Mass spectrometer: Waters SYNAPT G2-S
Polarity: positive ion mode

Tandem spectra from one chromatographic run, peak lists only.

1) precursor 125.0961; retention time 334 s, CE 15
117.0675,100%

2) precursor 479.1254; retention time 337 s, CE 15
144.0994,83%;151.9582,89%;188.1544,96%;197.1537,100%
209.0421,65%;218.0476,57%;256.0392,57%;265.0767,58%
274.8074,61%;282.1819,56%;284.0677,63%;285.0754,57%
288.2573,91%;304.1598,64%;304.1664,66%;355.8145,57%
359.1223,67%;464.9588,74%

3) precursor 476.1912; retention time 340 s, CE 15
190.1267,79%;191.0695,26%;197.0641,34%;207.1039,40%
226.0115,34%;254.0782,30%;263.1332,51%;278.0596,22%
297.1321,25%;298.1722,32%;300.1590,87%;301.0800,24%
303.1497,48%;330.0204,25%;364.1033,31%;373.1234,100%
417.0472,22%;454.1413,45%

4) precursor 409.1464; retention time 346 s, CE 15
167.0730,10%;195.0646,13%;229.0341,7%;230.0359,30%
231.0401,9%;232.0350,14%;235.1281,6%;235.1335,13%
258.0314,82%;259.0327,19%;260.0288,52%;261.0326,10%
286.0266,100%;287.0291,34%;288.0233,76%;289.0268,17%
304.0392,21%;306.0368,6%

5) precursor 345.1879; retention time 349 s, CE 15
121.1022,10%;137.0610,11%;140.1102,11%;144.1045,14%
165.0717,10%;167.0740,11%;182.0741,12%;186.1292,10%
190.0049,12%;193.0658,11%;213.1642,16%;225.1618,11%
259.1164,11%;273.1629,60%;273.1691,100%;274.1707,14%
274.1768,20%;345.1869,93%

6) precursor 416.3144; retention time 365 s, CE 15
119.0834,38%;144.0828,32%;159.1150,35%;167.0419,36%
200.1042,32%;202.0781,36%;203.1801,36%;205.0529,34%
213.0919,39%;221.1075,39%;241.0722,57%;241.0789,42%
243.1596,34%;294.1371,82%;353.1977,33%;361.1068,47%
399.2278,57%;416.3151,100%

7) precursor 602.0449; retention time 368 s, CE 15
126.0548,5%;138.0553,9%;186.0759,5%;204.0866,3%
275.0035,3%;283.2426,4%;307.9800,5%;308.9720,65%
309.9758,11%;310.9631,4%;310.9693,9%;334.9680,5%
335.9696,17%;336.9655,100%;337.9686,27%;338.9635,26%
339.9624,3%;426.0164,8%

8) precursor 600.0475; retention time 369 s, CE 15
159.1176,7%;169.0782,9%;225.0775,7%;253.0856,7%
306.9749,29%;306.9823,8%;307.9775,11%;308.9699,21%
334.9694,100%;335.9721,16%;336.9663,85%;338.9608,7%
425.1546,12%;425.2141,7%;455.0315,10%;460.1891,7%
520.2513,8%;544.2375,8%

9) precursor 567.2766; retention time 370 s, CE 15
138.0575,16%;140.8453,50%;141.0175,21%;143.9703,15%
197.1531,19%;252.0895,15%;271.0741,15%;273.0193,15%
330.1385,19%;331.7454,30%;389.2282,61%;389.2361,27%
390.2347,100%;391.2081,56%;391.2368,18%;391.2481,20%
394.2603,14%;437.9747,15%

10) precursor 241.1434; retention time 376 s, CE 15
102.9959,27%;109.0008,22%;117.0009,24%;129.0723,21%
138.0375,23%;141.0681,100%;145.0638,29%;146.0726,25%
155.0843,50%;166.0755,22%;169.0578,37%;170.1091,48%
171.1184,24%;177.0734,26%;178.0785,77%;183.1031,21%
197.1346,24%;200.0592,54%

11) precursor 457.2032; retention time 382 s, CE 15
105.0705,3%;123.0421,4%;146.0302,3%;223.0626,4%
235.0988,5%;263.1480,4%;271.1458,3%;281.1080,4%
281.1710,100%;282.1770,27%;283.1312,4%;285.1653,5%
285.1915,3%;299.1562,3%;329.1724,5%;388.1726,4%
416.1277,4%;457.2060,13%

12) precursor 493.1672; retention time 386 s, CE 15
316.1211,3%;317.1268,2%;317.1366,2%;396.3244,35%
397.3307,10%;414.3360,100%;415.3385,23%;416.3389,3%
493.1645,1%

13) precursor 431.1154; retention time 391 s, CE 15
109.0993,73%;112.0475,56%;145.1009,71%;153.0185,67%
163.1152,91%;171.1167,69%;192.1152,49%;217.0326,100%
245.1986,87%;255.7941,58%;257.0757,78%;257.0814,88%
279.1613,53%;304.0932,51%;308.0981,57%;374.1134,57%
401.9491,51%;416.2408,69%

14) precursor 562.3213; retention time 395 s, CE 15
107.0850,13%;135.1145,20%;196.9951,15%;203.9959,12%
207.1722,16%;263.0960,19%;287.2731,16%;308.9443,14%
350.3038,14%;370.1335,36%;386.2838,52%;386.2943,100%
387.2908,32%;389.1795,14%;389.2010,17%;389.2360,18%
408.4933,12%;545.3149,20%

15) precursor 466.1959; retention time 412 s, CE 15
183.0920,17%;226.1098,22%;239.1181,19%;243.1093,27%
253.1026,21%;270.0997,28%;271.1044,16%;285.1228,24%
317.1483,18%;318.1619,26%;332.1347,16%;333.1458,18%
346.1442,25%;388.1713,22%;390.1463,16%;406.1733,36%
407.1822,16%;466.1964,100%

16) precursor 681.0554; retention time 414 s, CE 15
138.0943,3%;180.1028,4%;181.0102,6%;199.0227,50%
200.0224,5%;275.0390,4%;504.0287,29%;505.0230,100%
505.2942,7%;506.0137,6%;506.0258,22%;507.0163,10%
507.0281,12%;508.0235,4%;551.8127,3%;613.7199,12%
653.1017,5%;681.0563,17%

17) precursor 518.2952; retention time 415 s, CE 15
103.0560,1%;131.0485,3%;181.1576,2%;283.1898,4%
327.2215,1%;327.2307,5%;342.2047,5%;342.2642,11%
343.1865,3%;343.2651,4%;345.0058,9%;345.1685,2%
345.2396,100%;346.2433,9%;502.2581,2%;503.2563,2%
503.2670,2%;518.2957,12%

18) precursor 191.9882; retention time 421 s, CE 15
110.0697,71%;112.1007,19%;135.0465,22%;151.0506,19%
152.0610,30%;164.0612,19%;165.0550,26%;165.0704,40%
166.0732,39%;169.0665,39%;178.0725,19%;178.0783,18%
179.0838,57%;187.0570,28%;189.0691,100%;189.0745,42%
189.7816,21%;190.0812,42%

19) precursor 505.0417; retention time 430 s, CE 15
138.0538,6%;158.9747,8%;176.8810,7%;214.9559,5%
232.0403,6%;329.0033,20%;329.0121,57%;330.0125,9%
331.0075,61%;331.1839,11%;332.0043,5%;332.0145,8%
332.1296,6%;333.1993,10%;359.0750,6%;366.3795,12%
370.4052,6%;505.0405,100%

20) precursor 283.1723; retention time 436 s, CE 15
117.0442,56%;119.0872,100%;121.1030,52%;135.1174,59%
145.1017,39%;147.1161,52%;151.0458,42%;152.0602,50%
155.0868,38%;157.1005,56%;157.1057,45%;160.0332,44%
171.1173,42%;185.1298,46%;225.0827,39%;235.1682,38%
240.2709,40%;275.0951,44%

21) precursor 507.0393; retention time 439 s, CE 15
199.0213,10%;230.0790,2%;247.0122,2%;265.0199,2%
329.0076,4%;329.0139,2%;330.0122,6%;330.0216,3%
331.0077,100%;331.1838,2%;331.2233,3%;332.0099,14%
333.0061,15%;333.0144,5%;333.2052,4%;333.2402,3%
340.1516,2%;507.0385,69%

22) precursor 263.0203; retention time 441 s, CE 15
115.0526,31%;131.0479,28%;152.0628,72%;153.9105,44%
156.8935,38%;181.0983,35%;189.0703,54%;190.0729,40%
190.0812,30%;191.0839,100%;191.0901,82%;192.0886,39%
193.0898,30%;198.0851,35%;207.0340,96%;225.0466,44%
227.0471,46%;229.0585,36%

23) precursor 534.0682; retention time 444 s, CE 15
123.0093,10%;158.9747,12%;159.9817,9%;160.9716,13%
175.1100,10%;195.1216,10%;199.0259,13%;260.0354,50%
286.9991,15%;321.2425,10%;358.0302,14%;359.2184,100%
359.2522,21%;360.0396,16%;361.2327,10%;373.1521,8%
517.2364,15%;534.0708,21%

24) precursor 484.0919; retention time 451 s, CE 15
123.0008,3%;128.0631,4%;129.0706,24%;130.0734,2%
141.0187,2%;146.0458,1%;158.9768,100%;159.9799,7%
160.9738,66%;161.9771,3%;162.9711,4%;196.9924,2%
240.0693,1%;275.0389,30%;276.0423,6%;277.0364,24%
278.0401,3%;279.0331,1%

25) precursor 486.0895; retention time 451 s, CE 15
115.0537,2%;123.0002,3%;124.9980,2%;128.0630,4%
129.0707,21%;130.0749,2%;141.0182,3%;158.9774,13%
159.9804,6%;160.9739,100%;161.9775,9%;162.9706,17%
198.9876,2%;275.0368,2%;276.0437,3%;277.0360,29%
278.0388,6%;279.0340,8%

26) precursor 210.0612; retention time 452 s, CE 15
108.8687,30%;132.0784,19%;151.9045,19%;157.0641,60%
165.0677,58%;176.0618,100%;178.0724,37%;181.1066,23%
192.1117,18%

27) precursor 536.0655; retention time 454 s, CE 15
150.1060,3%;165.1859,2%;213.1814,2%;253.1848,2%
298.3075,4%;358.0384,7%;359.0354,2%;359.0485,3%
360.0339,100%;361.0368,18%;361.0487,2%;362.0293,13%
363.0314,4%;363.2492,3%;461.7453,2%;479.1340,2%
508.3658,2%;536.0682,10%

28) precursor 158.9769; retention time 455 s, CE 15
116.0571,16%;117.0714,18%;121.0760,16%;121.0909,16%
122.9983,36%;123.0024,33%;124.0034,14%;124.9962,21%
125.0004,26%;126.0080,31%;132.9624,39%;134.9572,45%
158.9764,100%

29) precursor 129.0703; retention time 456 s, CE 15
115.9629,100%

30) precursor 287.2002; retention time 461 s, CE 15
107.0880,23%;115.0547,91%;123.0020,20%;127.0515,23%
135.0451,20%;142.0722,25%;156.0843,20%;158.9714,28%
158.9767,38%;162.0819,24%;165.0694,27%;185.8699,24%
198.0242,24%;201.0547,100%;230.1526,25%;231.2072,30%
234.9905,23%;252.0366,85%

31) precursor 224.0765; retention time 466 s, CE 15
111.0761,42%;122.9007,56%;129.9074,71%;135.0433,67%
135.8838,56%;141.0192,48%;150.8150,48%;151.1292,58%
167.8931,75%;168.2137,100%;172.8149,75%;173.0834,94%
184.1279,62%;184.2329,98%;189.9024,44%;209.9704,65%
216.1071,63%;219.8129,69%

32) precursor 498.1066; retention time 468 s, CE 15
115.0540,13%;117.0737,9%;124.0859,11%;129.0682,16%
129.0713,35%;130.0771,12%;141.0185,10%;158.9754,100%
159.9791,12%;160.9730,32%;169.0987,8%;209.1336,10%
277.0334,23%;277.0428,21%;281.0340,10%;321.2381,24%
323.2518,11%;457.1326,8%

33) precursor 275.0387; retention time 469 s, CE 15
107.0602,10%;122.9993,23%;124.9990,21%;130.0711,8%
133.0463,7%;158.9775,100%;159.9775,13%;160.0922,5%
160.9734,60%;183.0331,6%;195.9099,7%;198.0963,4%
200.0650,5%;201.0464,13%;203.0828,5%;205.1039,5%
212.0371,4%;226.0306,6%

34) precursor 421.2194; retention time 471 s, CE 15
107.9132,78%;155.0866,50%;187.2268,64%;199.0229,86%
217.0316,100%;227.7806,69%;245.1071,61%;260.0728,50%
288.1161,75%;292.9460,53%;295.0002,63%;296.2090,70%
318.0807,47%;324.8759,69%;328.3060,53%;329.9898,64%
352.0769,71%;353.4170,49%

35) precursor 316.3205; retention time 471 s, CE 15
117.0719,21%;125.8671,24%;137.0419,18%;145.0996,28%
148.9394,28%;149.0606,28%;149.0860,23%;171.0801,37%
174.1177,24%;181.0290,18%;198.9398,25%;211.1486,34%
213.1621,41%;216.1463,21%;248.9888,21%;288.1609,25%
299.2037,41%;316.3170,100%

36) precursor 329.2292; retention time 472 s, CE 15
117.0689,60%;127.0542,51%;132.9972,33%;137.0429,33%
145.1027,84%;158.0637,37%;160.1097,72%;172.0778,47%
184.1220,40%;227.8817,60%;237.0821,61%;245.8447,65%
277.1165,51%;285.1533,42%;310.9930,37%;315.1183,39%
329.2256,100%;329.2319,53%

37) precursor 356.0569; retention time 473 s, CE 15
112.1330,52%;120.0919,40%;142.8757,34%;162.1063,38%
165.8748,29%;166.0686,100%;180.1373,94%;209.8734,71%
239.8712,50%;254.8680,81%;267.9967,42%;287.0045,42%
302.1347,46%

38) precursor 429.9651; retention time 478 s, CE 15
142.0667,24%;145.0154,22%;158.9763,25%;160.9725,55%
171.1330,19%;204.0771,38%;243.1437,27%;269.8089,19%
275.0453,34%;287.1562,28%;307.1626,22%;313.0272,23%
325.2754,20%;347.9891,34%;350.0030,100%;351.9991,44%
415.1606,23%;429.9626,76%

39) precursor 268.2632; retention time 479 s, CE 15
115.0552,15%;123.0911,10%;151.9148,20%;155.9997,10%
160.8832,10%;165.0704,10%;184.8881,13%;213.0595,12%
221.0448,9%;230.7517,9%;233.0505,12%;255.8457,12%
256.3117,9%;268.2666,100%

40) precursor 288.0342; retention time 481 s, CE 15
130.0652,45%;131.0780,38%;132.9851,58%;163.1234,38%
165.0686,53%;180.0793,30%;188.0652,49%;190.0769,42%
196.0700,100%;197.0653,81%;212.0403,40%;217.0889,32%
228.0511,49%;229.1067,36%;230.0338,36%;251.0450,38%
252.0541,60%;253.0645,34%

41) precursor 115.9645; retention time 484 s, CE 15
102.9266,100%

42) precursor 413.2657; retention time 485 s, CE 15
119.0857,90%;169.9059,35%;189.0432,33%;201.8860,53%
210.0877,100%;229.0541,35%;254.0153,88%;278.1252,58%
292.0676,37%;292.1284,44%;317.1438,74%;323.9360,44%
332.7903,53%;335.1266,67%;352.2992,35%;366.8860,44%
371.1683,44%

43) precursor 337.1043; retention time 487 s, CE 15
146.1863,21%;149.0488,19%;159.9798,17%;183.1401,23%
187.9615,17%;188.0135,17%;205.7808,18%;205.9929,27%
212.0071,18%;225.2201,18%;241.0905,27%;253.2441,22%
274.7894,18%;277.2021,29%;294.7650,22%;324.8058,24%
325.2204,26%;337.1054,100%

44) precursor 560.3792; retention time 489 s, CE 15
141.0192,31%;271.8951,22%;274.9995,26%;291.8791,21%
295.0803,21%;364.1743,52%;367.3424,26%;385.1773,22%
385.9328,48%;387.1794,22%;387.2460,31%;392.1516,31%
396.2142,100%;441.1942,29%;442.2715,33%;446.7118,26%
458.9286,48%;521.2076,22%

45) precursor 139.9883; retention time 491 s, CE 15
102.3139,56%;102.9530,35%;110.7077,100%;113.9140,33%
125.0501,47%

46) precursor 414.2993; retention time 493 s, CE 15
185.8898,33%;193.1205,38%;213.1682,44%;244.1357,32%
251.1185,32%;266.1632,36%;269.1954,36%;301.1419,40%
301.9968,36%;309.1345,38%;329.1711,52%;335.1017,63%
373.0027,46%;379.6501,93%;384.9060,32%;396.2302,100%
397.2281,54%;400.3612,54%

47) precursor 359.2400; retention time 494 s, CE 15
121.0577,1%;174.1771,1%;174.8440,1%;184.0513,1%
185.1142,1%;197.8120,1%;204.9958,1%;222.2594,1%
276.7813,1%;308.8465,1%;310.8689,1%;311.0981,1%
313.7576,1%;318.7393,1%;334.4164,1%;336.9738,1%
352.7458,5%;359.2403,100%

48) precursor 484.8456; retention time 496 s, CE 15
114.0665,67%;201.1281,40%;255.1589,40%;263.2402,44%
299.2585,65%;363.1817,48%;387.7788,58%;396.1798,31%
410.3077,31%;414.7989,54%;484.8467,100%

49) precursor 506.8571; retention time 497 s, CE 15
150.0144,49%;171.0672,32%;184.8910,38%;199.0171,61%
210.8041,31%;212.1377,37%;224.1360,37%;280.9291,65%
311.0784,41%;312.3283,100%;357.3582,30%;374.1978,38%
379.1686,51%;387.1902,31%;387.8071,30%;411.1822,34%
445.4026,41%;491.0373,35%

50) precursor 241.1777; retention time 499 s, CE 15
101.0049,70%;101.9814,72%;105.9917,100%;110.0697,78%
135.1207,48%;138.1598,88%;161.0340,56%;180.1442,41%
181.9890,44%;184.0853,48%;184.0953,56%;185.0572,69%
201.8980,36%;202.9054,45%;207.1142,52%;225.7618,67%
237.0759,47%;238.9059,50%

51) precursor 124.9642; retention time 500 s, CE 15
125.1080,100%

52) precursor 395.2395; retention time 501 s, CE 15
143.0869,55%;158.9758,100%;160.9736,75%;171.1154,52%
189.0497,34%;196.8965,34%;213.0584,36%;216.0520,34%
222.9050,55%;248.1550,43%;264.0778,41%;268.1793,50%

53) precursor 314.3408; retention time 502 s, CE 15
109.8734,5%;134.0945,8%;140.0198,5%;155.1835,7%
169.1319,7%;171.2202,5%;201.1300,5%;203.0860,7%
212.0836,7%;242.7589,5%;246.9687,6%;251.3083,6%
267.2908,6%;296.2097,9%;297.1646,7%;301.7400,8%
312.6736,6%;314.3405,100%

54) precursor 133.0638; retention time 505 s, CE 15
101.0562,63%;107.0609,100%;117.9602,68%;124.9661,63%

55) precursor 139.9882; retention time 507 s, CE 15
100.9531,42%;100.9586,38%;102.9562,100%;105.0918,61%
113.1096,50%;130.1317,78%;130.9114,47%;136.9541,75%

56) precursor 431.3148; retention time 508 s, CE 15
114.8947,48%;116.0205,32%;142.0775,62%;178.0151,32%
224.9719,49%;233.9304,45%;241.0439,38%;277.0883,100%
283.2625,68%;284.2639,47%;295.1165,32%;307.6678,40%
311.1662,32%;311.2863,96%;403.2316,36%;409.1747,47%

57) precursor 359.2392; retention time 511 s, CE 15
107.9895,4%;113.8522,6%;147.1207,4%;188.9217,6%
210.2208,8%;253.8892,6%;260.2173,10%;315.1892,4%
322.9202,12%;359.2378,100%

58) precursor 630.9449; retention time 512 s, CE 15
131.9454,79%;133.1035,53%;177.9266,63%;225.0270,51%
276.7784,91%;283.2661,91%;348.1392,70%;358.7737,51%
404.1746,49%;425.8088,51%;426.7987,49%;481.8836,56%
490.8630,91%;510.2665,58%;581.5369,84%;583.1702,88%
607.8639,100%;630.9412,72%

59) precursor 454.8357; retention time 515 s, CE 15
100.9402,29%;147.0724,36%;172.8903,30%;184.8902,38%
223.1387,54%;323.1859,35%;325.3597,30%;338.0198,32%
357.7753,100%;379.7941,69%;393.2097,61%;393.3467,36%
399.0856,39%;399.9276,31%;424.8368,46%;446.2780,32%
447.4608,51%;454.8372,93%

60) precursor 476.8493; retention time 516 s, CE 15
139.9977,87%;183.1004,63%;183.9220,56%;242.8509,54%
263.9467,54%;265.7557,83%;311.9462,60%;328.8486,63%
344.9006,54%;357.9245,100%;358.2803,60%;358.8393,92%
380.7927,63%;399.3098,60%;410.8214,75%;426.0565,54%
446.1441,56%;469.4479,96%

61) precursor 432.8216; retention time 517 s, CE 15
107.9887,22%;119.0850,31%;145.9782,28%;165.0709,24%
166.9701,24%;184.8854,34%;218.8373,37%;245.9978,100%
247.0304,43%;251.2167,26%;283.8182,24%;290.0498,32%
292.1368,24%;307.7489,31%;319.9316,22%;329.9163,28%
348.9846,28%;372.1056,22%

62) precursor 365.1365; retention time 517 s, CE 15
136.9915,18%;163.0868,28%;171.0811,45%;185.0426,22%
235.0751,14%;249.1492,16%;263.8047,15%;271.1167,19%
324.1803,18%;324.3233,79%;324.3299,100%;352.7522,46%
365.1368,70%

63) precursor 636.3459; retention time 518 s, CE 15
115.9405,5%;183.2200,6%;200.2365,7%;310.8524,5%
313.8300,5%;324.9451,5%;348.0536,9%;354.0732,8%
385.2907,5%;421.4466,5%;451.1665,7%;543.8849,7%
549.4232,7%;550.0803,7%;607.6921,6%;616.3702,5%
625.4410,5%;636.3458,100%

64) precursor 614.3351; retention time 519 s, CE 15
142.0622,6%;169.0872,4%;292.3327,5%;299.1855,5%
332.9220,5%;386.9370,4%;410.2380,4%;421.2682,5%
427.9192,4%;475.1857,4%;504.7162,4%;516.2657,9%
553.7335,5%;556.5892,5%;559.0515,4%;595.2544,5%
595.3356,5%;614.3328,100%

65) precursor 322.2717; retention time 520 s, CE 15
105.0701,80%;123.1041,38%;124.9959,47%;139.0094,80%
147.1163,65%;159.0793,65%;170.9978,62%;184.2004,43%
192.8743,38%;267.9994,100%;278.1258,58%;310.9690,38%

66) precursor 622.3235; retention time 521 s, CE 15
104.9914,60%;272.8294,29%;296.0687,27%;331.0915,43%
367.1398,51%;386.1812,33%;407.8972,49%;444.7462,34%
449.2838,64%;454.1323,36%;454.8405,39%;465.2219,33%
492.6759,26%;506.7066,29%;562.5706,100%;579.7678,43%
584.6508,37%;584.6830,39%

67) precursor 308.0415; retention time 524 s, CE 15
120.0452,28%;136.9989,8%;143.0718,18%;180.0132,15%
216.0805,15%;217.0882,72%;218.0716,9%;218.0947,85%
219.0988,10%;228.0533,12%;229.0450,14%;253.0656,16%
254.0543,24%;254.0701,23%;255.0621,100%;256.0622,16%
290.0290,47%;290.0386,16%

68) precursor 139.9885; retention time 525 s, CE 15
140.0667,100%

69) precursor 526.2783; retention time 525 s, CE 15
158.9727,37%;184.8879,44%;199.0911,66%;200.9117,63%
222.9124,39%;277.0694,56%;283.8378,71%;294.8449,80%
311.0865,46%;350.9969,37%;360.8177,37%;369.9468,46%
393.9239,56%;397.1229,63%;409.0122,100%;443.7740,37%
461.9371,39%;486.1827,88%

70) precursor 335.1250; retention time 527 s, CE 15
127.0129,14%;154.0752,15%;165.0685,11%;168.0923,8%
177.0263,8%;180.0795,9%;181.0886,18%;182.0719,8%
209.0878,6%;225.1058,6%;225.1108,19%;249.2612,8%
260.0840,30%;260.0902,17%;261.0889,35%;262.0776,26%
311.2879,8%;335.1235,100%

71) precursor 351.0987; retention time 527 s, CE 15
115.0564,34%;148.1204,21%;164.9318,22%;183.0634,21%
188.9306,35%;208.2229,48%;210.8773,22%;221.0752,33%
223.1244,100%;254.8679,25%;267.0357,33%;284.0797,43%
284.2789,28%;290.2256,21%;309.3259,33%;312.1756,39%
349.1348,33%;351.0979,36%

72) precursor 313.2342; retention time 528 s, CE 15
108.1086,56%;149.0242,71%;150.0270,100%;201.0283,71%
221.1133,82%;229.1232,44%;256.2098,56%;281.0810,50%
297.1507,41%;300.9243,53%;313.2328,82%

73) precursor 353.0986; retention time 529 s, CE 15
141.0736,46%;143.8672,43%;148.0882,49%;165.0533,80%
172.0780,45%;177.0619,54%;221.0669,57%;230.1440,57%
261.0512,100%;266.2488,94%;267.2448,48%;271.1403,43%

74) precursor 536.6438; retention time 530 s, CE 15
187.8955,15%;235.2383,20%;261.8368,14%;287.1614,15%
339.2054,27%;360.1317,16%;371.1164,100%;377.8085,19%
384.1022,20%;385.4752,14%;405.7726,13%;422.2149,21%
448.1010,16%;458.1554,14%;518.4568,17%;527.2833,14%
534.2278,19%;536.6459,61%
